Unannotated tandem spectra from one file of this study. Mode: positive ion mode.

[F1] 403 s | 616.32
m/z (Th)	Rel. Int.
273.151	18
445.320	16
453.245	9
468.365	10
469.264	12
478.455	18
484.379	17
485.399	10
486.290	15
487.205	14
500.546	17
502.411	16
556.438	11
557.250	67
558.319	18
571.251	22
572.253	10
579.203	13
580.310	11
597.350	100
598.288	85
599.366	28

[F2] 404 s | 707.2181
m/z (Th)	Rel. Int.
365.121	50
366.182	59
463.362	13
465.040	100
480.374	11
562.120	12
579.328	20
580.414	19
593.434	21
594.322	30
595.379	24
596.247	15
648.241	16
663.239	12
664.344	23
665.400	17
672.844	11
678.075	12
689.511	37
690.378	70
691.219	63
692.246	23

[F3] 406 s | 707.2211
m/z (Th)	Rel. Int.
362.225	31
363.281	18
371.287	77
372.326	47
476.483	21
518.284	15
525.343	18
534.430	22
543.218	66
556.288	15
573.322	18
586.043	33
589.285	31
590.379	16
644.395	19
645.258	20
660.316	16
661.470	19
685.415	26
686.346	100
687.288	99
688.344	40

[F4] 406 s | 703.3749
m/z (Th)	Rel. Int.
540.350	15
571.348	18
572.264	14
574.428	15
587.126	22
588.220	15
589.382	15
629.099	16
631.432	19
640.136	16
641.465	15
642.435	15
644.348	16
658.249	42
659.317	22
666.287	24
673.200	24
683.807	19
684.544	100
685.473	86
686.446	47
693.293	17

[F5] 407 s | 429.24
m/z (Th)	Rel. Int.
210.118	27
242.081	15
266.142	10
268.184	10
297.156	10
300.054	12
329.070	11
339.244	12
340.212	14
341.210	19
345.230	9
348.186	14
355.242	26
361.156	9
371.185	42
383.304	11
392.443	10
397.938	10
410.233	100
411.214	71
412.244	39
419.481	28

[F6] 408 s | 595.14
m/z (Th)	Rel. Int.
366.265	9
432.372	24
447.250	15
463.185	17
465.358	17
467.320	10
474.340	11
479.228	13
481.186	28
482.235	13
495.477	9
524.362	10
532.233	18
535.390	10
550.380	26
551.217	9
558.307	10
576.277	100
577.288	68
578.443	21
585.267	22
586.018	31

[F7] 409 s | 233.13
m/z (Th)	Rel. Int.
142.000	4
143.172	5
147.062	9
148.141	5
165.037	9
173.100	5
175.214	10
184.113	13
186.114	12
187.077	45
188.220	61
189.237	24
190.167	12
191.115	6
197.184	4
202.240	10
204.243	44
205.154	12
209.049	4
214.209	77
215.120	100
216.076	51

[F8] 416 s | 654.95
m/z (Th)	Rel. Int.
350.140	21
430.122	10
451.064	28
518.252	23
518.939	99
527.204	28
528.225	16
543.254	23
559.383	13
586.170	32
586.991	56
587.885	20
591.109	13
594.950	12
607.403	14
608.077	32
608.959	100
610.065	21
631.508	13
636.062	41
636.944	81
638.011	17

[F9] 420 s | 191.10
m/z (Th)	Rel. Int.
106.129	4
120.021	3
122.955	45
127.070	4
128.169	4
129.142	3
149.189	2
150.197	3
152.942	4
172.136	29
173.132	100
174.172	12
182.107	6

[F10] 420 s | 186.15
m/z (Th)	Rel. Int.
105.076	2
114.080	4
130.133	3
139.100	3
141.080	18
149.162	3
157.170	9
167.072	17
169.165	100

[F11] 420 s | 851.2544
m/z (Th)	Rel. Int.
347.169	12
365.139	6
467.304	4
509.227	72
510.214	12
527.293	36
528.292	5
629.225	8
630.327	2
671.301	96
672.360	22
678.833	4
679.808	2
689.221	100
690.353	24
731.283	10
732.442	3
761.130	2
791.209	80
792.215	25
833.296	14
834.373	4

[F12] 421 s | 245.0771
m/z (Th)	Rel. Int.
146.182	4
155.133	3
157.133	9
171.176	5
172.176	5
173.018	3
175.079	4
176.068	3
177.009	10
196.155	7
199.142	77
200.973	5
203.151	5
209.224	4
217.168	5
226.224	100
227.126	51
228.162	9
229.245	6
234.946	3
235.932	5
236.821	5

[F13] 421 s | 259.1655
m/z (Th)	Rel. Int.
122.972	28
141.169	21
171.185	14
175.167	16
184.975	14
191.128	100
198.859	28
212.243	10
213.197	37
214.158	24
215.044	19
217.209	9
218.203	11
222.235	12
223.111	16
230.222	11
231.036	8
240.146	50
241.215	81
242.254	23
249.123	17
249.909	12

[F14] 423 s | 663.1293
m/z (Th)	Rel. Int.
315.262	20
320.251	53
321.217	35
365.060	25
501.459	21
516.275	20
526.104	21
527.220	100
543.138	22
594.080	23
595.055	24
601.944	19
603.063	30
607.446	19
616.029	64
617.008	66
618.369	24
627.215	17
644.287	98
645.350	60
646.298	17
653.120	21

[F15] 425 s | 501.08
m/z (Th)	Rel. Int.
315.250	19
333.133	28
338.265	17
365.194	75
380.225	27
381.156	33
388.180	17
420.255	15
432.152	36
433.216	23
439.989	15
441.113	33
454.056	15
455.077	20
456.368	18
464.343	15
470.222	15
482.186	100
483.135	97
484.297	31
491.163	34
491.978	40

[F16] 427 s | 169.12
m/z (Th)	Rel. Int.
86.097	8
93.127	2
95.069	6
107.111	2
111.064	3
120.137	10
121.153	4
122.078	12
123.132	8
124.143	5
125.096	3
133.166	10
141.137	4
147.915	3
150.066	23
151.091	100
152.118	33
159.164	16
159.886	3

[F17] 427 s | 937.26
m/z (Th)	Rel. Int.
594.129	19
613.193	25
644.353	17
655.089	13
708.482	14
773.486	11
775.321	20
777.349	13
816.551	14
846.673	15
848.787	20
850.962	14
851.669	20
865.364	14
876.177	15
912.382	13
916.360	12
917.594	47
918.594	100
919.506	36
920.170	12
921.760	13

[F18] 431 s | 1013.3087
m/z (Th)	Rel. Int.
347.258	5
509.220	20
510.304	3
527.269	9
629.299	3
671.284	40
672.377	9
689.268	28
690.371	6
791.271	9
792.324	3
833.329	44
834.363	12
851.294	100
852.318	25
893.257	7
894.348	2
953.300	57
954.365	20
995.318	6
996.445	2

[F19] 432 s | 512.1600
m/z (Th)	Rel. Int.
305.134	11
331.186	22
349.188	23
365.165	100
366.190	9
374.140	24
391.160	20
392.116	64
398.323	13
407.307	15
443.208	24
444.293	8
451.295	20
452.151	32
465.147	10
466.091	12
468.274	11
493.227	54
494.176	33
495.143	20
503.596	9
504.490	8

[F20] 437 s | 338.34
m/z (Th)	Rel. Int.
163.143	9
165.185	9
183.158	41
198.253	6
212.201	5
240.267	6
247.263	5
270.838	4
279.091	4
282.283	5
293.053	4
296.980	13
298.125	4
303.319	74
315.234	30
316.255	22
319.194	21
320.282	15
321.321	100
322.335	5
325.014	22
326.139	8

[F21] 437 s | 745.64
m/z (Th)	Rel. Int.
403.248	42
527.244	47
565.007	34
582.541	58
598.384	42
609.395	34
624.677	53
625.588	64
626.516	36
631.680	51
656.287	29
676.986	44
684.134	38
684.738	34
689.390	29
699.553	59
702.383	49
716.470	29
726.281	62
726.929	76
727.671	100
728.458	67

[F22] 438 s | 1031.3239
m/z (Th)	Rel. Int.
527.325	88
528.335	100
696.355	16
707.639	15
708.444	18
709.602	34
751.338	15
787.595	28
788.680	80
802.565	21
807.235	17
870.401	23
903.944	14
919.433	34
978.278	21
989.410	14
996.514	32
997.620	21
998.658	20
1003.559	30
1014.382	100
1015.428	91

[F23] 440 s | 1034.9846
m/z (Th)	Rel. Int.
531.187	29
649.938	28
709.574	70
710.456	36
789.446	72
852.760	36
871.821	42
920.765	27
950.683	37
961.918	48
966.684	35
974.616	31
989.400	100
990.541	60
991.355	49
999.314	73
1005.533	52
1006.485	47
1007.468	37
1015.734	40
1016.473	91
1017.598	32

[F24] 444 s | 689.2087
m/z (Th)	Rel. Int.
347.128	27
348.241	4
365.174	25
366.323	4
467.274	6
509.264	100
510.342	16
516.227	2
517.001	8
527.231	76
528.279	15
569.248	8
570.311	3
599.229	2
629.243	61
630.382	13
671.249	18
672.338	5

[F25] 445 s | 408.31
m/z (Th)	Rel. Int.
220.168	12
221.185	28
242.121	12
245.131	12
248.256	11
249.209	19
250.301	49
266.159	49
271.191	21
272.190	11
278.290	18
319.162	14
324.296	17
347.151	21
348.124	13
349.210	14
362.402	35
363.280	14
372.257	22
389.270	51
390.233	100
391.225	31

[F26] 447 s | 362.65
m/z (Th)	Rel. Int.
216.167	12
226.063	14
227.151	15
244.221	11
272.237	44
273.231	24
274.020	11
281.080	94
281.794	39
303.306	11
305.222	36
315.875	15
316.984	14
318.216	12
326.091	22
327.208	14
332.254	32
344.315	76
345.212	100
346.325	15
353.132	39
354.234	24

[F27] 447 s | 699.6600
m/z (Th)	Rel. Int.
356.115	16
512.253	14
527.217	54
528.338	51
529.311	65
530.369	15
535.215	14
537.223	16
551.293	14
552.259	17
570.292	14
578.136	28
579.253	15
615.311	13
637.947	27
639.109	17
640.092	13
654.219	15
680.246	100
681.200	75
682.271	44
683.166	15

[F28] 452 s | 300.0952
m/z (Th)	Rel. Int.
152.117	22
209.174	16
211.128	82
212.244	16
225.071	28
226.266	12
239.234	14
241.170	33
242.084	11
253.095	13
255.170	30
256.199	13
266.231	9
271.068	84
272.303	19
281.159	100
282.247	50
283.262	33
284.234	10
290.065	18
291.032	9
291.777	13

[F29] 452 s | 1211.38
m/z (Th)	Rel. Int.
608.534	21
705.356	20
706.336	25
707.233	28
918.114	27
944.119	21
958.683	28
970.670	19
990.448	34
1003.963	21
1005.858	22
1008.506	24
1023.619	26
1030.235	24
1081.099	19
1089.713	56
1111.783	20
1117.099	20
1128.497	20
1166.175	20
1167.615	20
1193.344	100

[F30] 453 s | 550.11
m/z (Th)	Rel. Int.
207.040	22
208.047	100
331.238	4
387.157	5
403.191	5
429.094	12
430.204	21
437.359	4
459.137	5
461.288	4
465.492	4
489.090	6
490.022	9
503.478	7
504.274	4
506.323	6
514.304	6
531.265	19
532.227	30
533.260	8
540.312	12
541.294	9

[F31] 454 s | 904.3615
m/z (Th)	Rel. Int.
399.166	67
400.179	46
561.094	40
562.082	43
689.120	37
701.291	35
718.337	35
740.960	37
743.267	60
756.931	43
769.409	34
813.360	43
814.560	39
821.079	45
843.073	63
843.996	95
857.991	43
861.467	39
884.889	47
885.733	89
886.475	77
887.475	100

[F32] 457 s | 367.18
m/z (Th)	Rel. Int.
185.098	4
186.092	4
203.149	69
204.200	59
205.220	14
246.137	4
276.284	5
278.167	5
305.195	21
306.189	100
307.157	20
321.269	6
322.364	4
323.195	4
331.227	4
336.149	6
337.212	4
348.147	91
349.142	37
350.215	7
357.238	7
358.021	10

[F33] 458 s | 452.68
m/z (Th)	Rel. Int.
284.196	24
289.267	16
290.229	24
331.242	24
361.366	18
362.305	35
384.116	27
392.083	21
393.187	32
406.098	28
407.144	21
408.102	22
415.249	15
416.167	17
417.291	25
422.038	21
433.224	75
434.229	98
435.199	100
442.237	24
442.974	57
443.988	47

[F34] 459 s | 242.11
m/z (Th)	Rel. Int.
153.100	4
165.129	16
174.934	2
183.056	100
184.166	3
194.229	13
195.128	4
207.122	4
212.243	8
223.098	8
224.208	28
225.195	48

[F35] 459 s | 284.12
m/z (Th)	Rel. Int.
136.111	4
147.117	3
153.098	15
166.157	2
182.126	2
195.229	2
207.206	100
212.249	2
225.120	93
226.149	4
236.267	26
237.162	6
238.235	4
239.222	5
248.102	3
254.090	25
255.009	2
265.234	20
266.197	32
267.206	10
268.198	4

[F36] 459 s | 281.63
m/z (Th)	Rel. Int.
136.086	27
166.199	10
191.247	9
193.150	9
208.217	16
209.140	28
210.201	26
211.191	10
213.079	13
214.192	11
223.166	11
235.061	36
236.109	41
237.256	21
238.203	12
245.202	11
253.259	23
263.065	100
264.089	54
265.119	25
272.070	81
272.995	21

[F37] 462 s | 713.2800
m/z (Th)	Rel. Int.
208.134	25
368.031	8
370.132	11
429.354	6
445.114	10
527.244	100
528.299	18
541.279	7
543.166	46
564.762	9
565.403	8
566.213	6
592.073	40
593.238	17
651.562	7
652.365	12
653.185	7
665.965	11
668.507	7
694.107	42
695.273	46
696.341	11

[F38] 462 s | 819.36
m/z (Th)	Rel. Int.
315.138	84
459.049	9
476.217	10
477.213	20
527.218	100
528.266	8
607.312	8
647.557	9
657.347	10
699.120	14
700.681	9
758.887	27
760.152	11
772.070	8
775.413	10
776.378	9
783.266	11
784.289	11
788.575	8
800.266	33
801.275	55
802.330	25

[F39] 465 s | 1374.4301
m/z (Th)	Rel. Int.
810.464	33
852.504	34
915.506	58
947.467	81
1043.226	37
1049.853	54
1120.183	100
1161.313	41
1172.091	46
1175.589	58
1206.317	85
1251.410	33
1252.902	49
1258.976	59
1263.161	34
1292.109	50
1313.687	40
1341.844	42
1343.265	46
1350.969	32
1354.620	62
1356.286	57

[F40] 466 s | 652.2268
m/z (Th)	Rel. Int.
444.982	21
471.876	15
490.314	14
491.260	16
493.937	12
505.195	21
506.220	16
507.334	13
509.260	44
524.266	12
527.276	15
533.236	12
535.143	12
539.232	20
563.131	17
590.399	12
592.041	29
593.193	22
608.281	38
634.371	100
635.311	46
636.227	27

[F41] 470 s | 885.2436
m/z (Th)	Rel. Int.
522.542	8
527.267	7
542.442	19
543.253	100
689.229	14
696.045	8
737.295	9
738.503	7
757.338	8
765.152	9
795.219	7
811.435	9
824.270	12
825.566	7
839.250	11
840.241	12
841.333	9
856.645	7
865.638	9
866.309	22
867.214	38
868.320	19

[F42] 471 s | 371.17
m/z (Th)	Rel. Int.
118.142	20
199.148	7
220.035	7
240.146	7
254.173	100
282.123	3
283.099	5
284.281	2
300.159	2
323.778	3
325.178	5
326.186	3
327.149	4
334.036	3
335.221	4
352.208	19
353.221	53
354.201	8
355.197	4
361.088	3
362.090	10
362.857	3

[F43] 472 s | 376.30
m/z (Th)	Rel. Int.
129.093	10
156.145	9
229.109	10
229.965	27
245.212	9
258.271	12
263.228	12
285.211	16
287.219	11
288.205	12
295.032	11
316.264	10
330.231	11
331.255	17
332.292	12
339.188	10
340.259	10
345.416	13
357.198	96
358.160	100
359.251	53
367.424	23

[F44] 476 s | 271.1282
m/z (Th)	Rel. Int.
136.065	6
138.056	2
165.142	6
182.102	100
200.130	65
207.122	5
211.204	3
225.176	5
227.179	22
253.191	8

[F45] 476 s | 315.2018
m/z (Th)	Rel. Int.
140.084	3
152.121	3
196.168	12
208.174	52
212.074	3
227.242	5
230.260	3
244.167	3
267.203	19
269.159	2
278.236	9
279.222	11
280.162	3
296.193	34
297.230	100
298.174	9
305.919	6

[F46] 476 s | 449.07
m/z (Th)	Rel. Int.
156.151	5
163.172	4
223.073	74
230.213	3
283.131	3
302.233	3
329.163	7
333.410	5
342.890	4
360.169	4
365.242	9
381.087	50
390.037	3
402.987	100
404.148	4
413.240	3
430.205	20
431.296	19
432.246	6
438.690	4
439.528	6
440.527	5

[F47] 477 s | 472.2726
m/z (Th)	Rel. Int.
140.167	8
225.258	10
296.061	21
309.283	10
310.361	11
325.236	8
340.216	9
341.156	8
351.066	10
358.169	11
382.218	8
383.353	12
388.279	8
411.448	10
427.166	10
428.110	11
435.434	23
436.365	16
453.232	100
454.224	89
455.260	14
463.359	15

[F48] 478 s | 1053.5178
m/z (Th)	Rel. Int.
595.229	4
685.615	6
730.534	7
827.529	6
828.575	5
880.601	7
924.558	10
925.536	8
981.498	7
991.415	11
992.480	8
1007.528	6
1008.702	19
1009.584	63
1010.579	36
1023.499	11
1024.522	8
1025.571	100
1026.540	63
1035.564	48
1036.580	53
1037.673	13

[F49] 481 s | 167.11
m/z (Th)	Rel. Int.
86.110	13
120.108	100
149.049	8

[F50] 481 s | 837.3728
m/z (Th)	Rel. Int.
331.151	27
332.195	35
333.185	50
494.133	26
495.060	18
569.234	40
629.138	24
674.262	17
675.316	17
689.218	24
690.280	31
716.207	17
717.106	18
721.406	24
723.457	18
790.098	16
790.861	21
792.385	20
793.385	23
818.339	67
819.323	100
820.273	60

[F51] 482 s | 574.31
m/z (Th)	Rel. Int.
408.195	9
411.281	22
412.131	16
437.193	8
441.237	16
453.211	19
454.240	9
455.238	9
458.240	11
460.520	9
462.106	9
482.733	11
511.061	16
513.058	17
513.904	9
515.093	12
519.417	8
529.507	11
537.254	19
555.315	100
556.260	55
557.262	20

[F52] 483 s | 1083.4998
m/z (Th)	Rel. Int.
760.681	6
857.337	7
910.692	7
926.357	5
953.560	8
954.476	13
955.596	7
1011.503	8
1021.376	6
1022.594	6
1037.699	12
1038.733	46
1039.550	79
1040.600	31
1053.836	20
1054.742	53
1055.588	100
1056.535	49
1064.574	30
1065.521	53
1066.564	44
1067.625	8

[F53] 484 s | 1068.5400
m/z (Th)	Rel. Int.
699.446	4
744.536	7
813.614	4
841.580	6
894.597	4
938.573	14
939.541	8
995.618	7
1005.541	5
1021.759	5
1022.944	20
1023.589	44
1024.544	27
1025.615	13
1037.531	10
1039.525	100
1040.584	43
1041.625	19
1049.525	43
1050.541	41
1051.533	20
1052.496	5

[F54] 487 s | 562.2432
m/z (Th)	Rel. Int.
218.958	14
220.104	15
399.190	13
408.212	11
430.479	24
432.412	19
434.235	11
447.285	17
462.077	15
488.908	12
494.268	13
501.268	11
502.314	22
503.193	12
517.360	21
518.398	18
525.264	28
532.190	11
543.203	100
544.177	48
545.267	42
553.405	15

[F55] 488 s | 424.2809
m/z (Th)	Rel. Int.
237.223	56
242.276	11
262.140	13
265.164	13
266.170	22
282.254	10
310.260	9
334.216	52
335.186	22
336.070	7
339.218	12
355.286	16
365.109	30
378.262	9
379.271	8
387.195	15
388.209	9
405.300	100
406.267	48
407.232	22
414.417	20
415.495	11

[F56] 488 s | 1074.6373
m/z (Th)	Rel. Int.
479.327	15
610.467	11
723.414	67
724.533	23
758.525	14
829.833	7
830.542	100
831.610	46
848.547	7
961.619	27
962.639	23
1001.432	9
1002.723	17
1003.666	9
1029.584	11
1030.800	8
1031.573	28
1045.435	10
1046.533	13
1047.746	9
1056.634	20
1057.670	14

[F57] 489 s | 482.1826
m/z (Th)	Rel. Int.
140.135	65
262.176	16
303.098	15
319.110	38
320.296	23
321.161	25
361.136	20
362.122	14
363.318	17
392.170	20
404.944	13
421.113	21
421.969	13
423.069	70
436.278	18
438.228	16
446.223	15
463.229	100
464.167	95
465.185	57
473.012	23
473.966	17

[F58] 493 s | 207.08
m/z (Th)	Rel. Int.
114.107	2
123.078	8
131.165	2
137.148	2
160.132	2
161.032	2
162.091	6
163.016	8
179.213	3
189.093	100
190.126	19
199.004	4

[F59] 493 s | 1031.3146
m/z (Th)	Rel. Int.
463.359	12
527.276	100
589.282	12
707.590	35
708.571	17
786.608	25
787.579	22
850.080	10
868.338	42
869.245	23
889.851	15
917.713	11
918.584	15
970.289	42
971.392	31
995.493	57
997.503	36
1001.375	39
1002.520	12
1012.258	10
1013.342	97
1014.490	50

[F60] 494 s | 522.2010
m/z (Th)	Rel. Int.
179.092	12
331.079	20
359.193	13
375.302	13
401.135	19
407.276	14
408.256	11
409.255	14
423.375	12
437.051	13
462.367	11
466.409	22
476.152	12
477.404	16
478.153	16
485.443	13
503.285	100
504.246	78
505.275	14
512.083	81
512.874	23
513.580	14

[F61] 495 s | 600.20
m/z (Th)	Rel. Int.
283.259	15
301.090	83
407.220	10
439.225	16
443.254	10
479.178	12
486.213	9
527.307	12
528.166	10
539.283	15
541.425	13
554.578	11
555.426	22
556.443	10
557.370	9
563.578	16
569.111	14
581.276	100
582.217	58
583.287	22
590.157	24
591.031	12

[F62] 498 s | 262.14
m/z (Th)	Rel. Int.
131.096	100
173.161	2
226.156	3
244.118	52
245.219	7

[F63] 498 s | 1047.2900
m/z (Th)	Rel. Int.
543.257	52
707.685	20
708.588	31
709.573	42
723.253	43
729.692	19
801.438	44
802.423	63
803.424	35
931.611	18
933.620	29
999.409	18
1003.627	19
1010.574	41
1011.583	19
1012.473	47
1016.924	33
1017.570	52
1027.783	19
1028.592	79
1029.518	100
1030.619	20

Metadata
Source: Bacillus
Acquired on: LTQ FT
Study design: Bacterial colonies of many Bacillus and Pseudomonas strains were analysed by nanoDESI MS/MS to build a molecular network of their metabolites. The design compares strains across two genera without treatments.
Method: nanoDESI LTQ FT
Material: bacterial colony
Data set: MS/MS networking guided analysis of molecule and gene cluster families - Figure 1
MassIVE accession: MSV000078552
